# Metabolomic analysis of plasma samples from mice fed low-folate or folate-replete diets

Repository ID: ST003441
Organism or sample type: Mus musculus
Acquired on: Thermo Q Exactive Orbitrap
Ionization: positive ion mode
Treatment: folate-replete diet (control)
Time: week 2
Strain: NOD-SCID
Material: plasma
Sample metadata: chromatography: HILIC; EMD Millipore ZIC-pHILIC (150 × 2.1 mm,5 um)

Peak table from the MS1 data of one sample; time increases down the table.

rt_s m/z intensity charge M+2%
210 691.620 9.0e4 - -
212 233.092 6.6e5 - -
212 114.128 1.2e5 - -
212 282.191 1.2e5 - -
212 285.084 1.0e5 - -
212 283.165 7.6e4 - -
213 112.051 5.8e5 - -
213 336.193 9.3e4 - -
214 263.102 4.0e5 - -
214 150.027 2.4e5 - -
214 156.063 2.0e5 - -
214 92.732 1.0e5 - -
215 286.103 8.2e5 1 -
215 142.086 4.2e5 - -
215 160.097 2.4e5 - -
215 145.097 1.7e5 - -
215 232.166 1.5e5 - -
215 141.066 1.2e5 - -
215 86.096 1.0e5 - -
215 257.165 8.4e4 - -
216 113.071 2.5e5 - -
216 263.139 2.4e5 - -
216 85.028 1.9e5 - -
216 242.284 1.9e5 - -
216 109.032 1.8e5 - -
216 113.035 1.7e5 - -
216 308.085 1.6e5 - -
216 405.199 1.5e5 - -
216 212.015 1.4e5 - -
216 829.085 9.5e4 - -
216 269.150 9.4e4 - -
216 234.096 9.1e4 - -
216 287.160 8.6e4 - -
216 253.118 8.3e4 - -
216 207.074 8.0e4 - -
216 758.497 7.9e4 - -
216 227.139 7.8e4 - -
218 181.134 1.2e5 - -
218 186.076 8.7e4 - -
218 205.126 8.0e4 - -
219 240.102 2.9e5 - -
219 232.142 1.9e5 - -
219 386.239 1.1e5 - -
220 377.145 3.0e5 - -
220 319.165 2.0e5 - -
220 233.151 1.4e5 - -
220 872.768 1.3e5 - -
220 261.121 1.1e5 - -
220 166.123 1.0e5 - -
220 127.075 7.5e4 - -
221 111.044 1.5e5 - -
221 93.045 8.3e4 - -
222 204.123 8.0e5 - -
222 250.051 5.2e5 - -
222 245.149 2.3e5 - -
222 183.102 9.3e4 - -
222 161.096 8.5e4 - -
222 174.113 7.9e4 - -
222 283.104 7.7e4 - -
224 118.123 3.7e5 - -
224 205.118 2.9e5 - -
224 85.028 2.1e5 - -
224 90.066 1.9e5 - -
224 120.044 1.5e5 - -
224 89.618 1.4e5 - -
224 366.210 1.3e5 - -
224 142.098 8.8e4 - -
224 394.189 7.9e4 - -
224 200.164 7.8e4 - -
225 85.076 6.2e5 - -
225 73.076 1.2e5 - -
225 100.112 1.1e5 - -
225 157.097 8.1e4 - -
225 837.548 7.6e4 - -
226 212.091 7.2e5 - -
226 151.062 4.0e5 - -
226 84.620 1.4e5 - -
226 87.175 1.3e5 - -
226 158.118 1.0e5 - -
226 835.075 9.5e4 3 -
226 129.074 7.8e4 - -
227 229.155 6.9e5 - -
227 193.159 9.8e4 - -
227 219.134 7.7e4 - -
228 124.039 4.2e5 - -
228 132.102 1.2e5 - -
228 206.118 1.1e5 - -
228 241.093 1.0e5 - -
228 180.088 8.1e4 - -
230 271.075 3.7e5 - -
230 144.102 1.1e5 - -
230 143.154 1.0e5 - -
230 92.732 9.0e4 - -
230 314.179 8.3e4 - -
230 280.162 8.1e4 - -
231 150.113 8.3e5 1 -
231 758.496 8.3e4 - -
231 251.047 7.7e4 - -
232 212.128 9.6e4 - -
232 816.641 8.1e4 - -
232 797.587 7.8e4 - -
233 331.002 9.4e4 - -
233 195.088 8.3e4 - -
234 103.087 5.0e5 - -
234 151.098 3.2e5 - -
234 84.056 1.7e5 - -
234 122.071 1.7e5 - -
234 125.082 1.5e5 - -
234 180.102 1.3e5 - -
234 312.130 1.2e5 - -
234 122.060 9.9e4 - -
234 391.960 9.9e4 - -
236 89.060 1.0e6 - -
236 212.106 2.7e5 - -
236 209.102 1.9e5 - -
236 230.158 1.2e5 - -
236 164.092 1.2e5 - -
236 396.916 8.3e4 - -
237 231.134 4.6e5 - -
237 146.081 1.8e5 - -
237 89.618 1.4e5 - -
237 87.175 1.3e5 - -
237 153.058 8.0e4 - -
237 168.102 7.9e4 - -
237 897.772 7.9e4 - -
237 89.729 7.7e4 - -
238 365.207 5.0e5 - -
238 370.354 2.4e5 - -
238 297.160 1.2e5 - -
238 256.118 9.4e4 - -
238 903.818 8.2e4 - -
239 120.066 1.3e5 - -
239 208.097 9.0e4 - -
239 702.561 8.3e4 - -
239 462.147 8.0e4 - -
239 195.138 7.6e4 - -
240 874.783 2.2e5 1 -
240 188.071 1.9e5 - -
240 690.617 1.8e5 - -
240 240.142 1.7e5 - -
240 254.102 1.3e5 - -
240 195.069 1.2e5 - -
240 401.247 1.1e5 - -
240 276.180 9.9e4 - -
240 167.034 9.3e4 - -
241 253.093 5.2e5 1 -
241 876.798 2.0e5 - -
241 430.380 1.7e5 1 -
241 160.076 1.5e5 - -
241 250.988 1.2e5 - -
241 356.041 9.4e4 - -
241 469.068 8.2e4 - -
243 169.061 7.3e5 1 -
243 257.981 4.9e5 - -
243 156.102 1.6e5 - -
243 848.767 8.9e4 - -
243 873.771 8.7e4 - -
243 313.983 8.0e4 - -
243 197.092 7.9e4 - -
243 87.623 7.5e4 - -
244 175.087 1.4e5 - -
244 324.845 1.1e5 - -
244 139.075 1.1e5 - -
244 336.181 9.8e4 - -
244 132.044 7.6e4 - -
245 84.508 2.6e5 - -
245 151.087 1.8e5 - -
245 90.066 1.8e5 - -
245 227.103 1.8e5 - -
245 133.052 1.7e5 - -
245 188.165 1.6e5 - -
245 898.783 1.3e5 1 -
245 902.814 1.3e5 - -
245 896.768 1.1e5 - -
245 247.086 9.8e4 - -
245 126.091 9.8e4 - -
245 318.939 9.5e4 - -
245 830.565 8.2e4 - -
246 383.217 9.5e5 - -
246 313.176 3.7e5 - -
246 268.104 2.6e5 - -
246 190.107 2.1e5 - -
246 255.134 1.8e5 - -
246 265.097 1.7e5 - -
246 262.201 1.6e5 - -
246 900.799 1.4e5 - -
246 189.123 1.1e5 - -
246 835.744 8.4e4 - -
246 206.140 8.2e4 - -
246 244.133 8.1e4 - -
246 152.082 7.9e4 - -
246 169.097 7.6e4 - -
247 224.092 9.1e5 1 -
247 136.076 7.5e5 - -
247 178.086 3.9e5 - -
247 877.802 1.1e5 - -
247 218.082 9.2e4 - -
247 128.107 8.8e4 - -
247 156.042 8.7e4 - -
247 228.123 8.3e4 - -
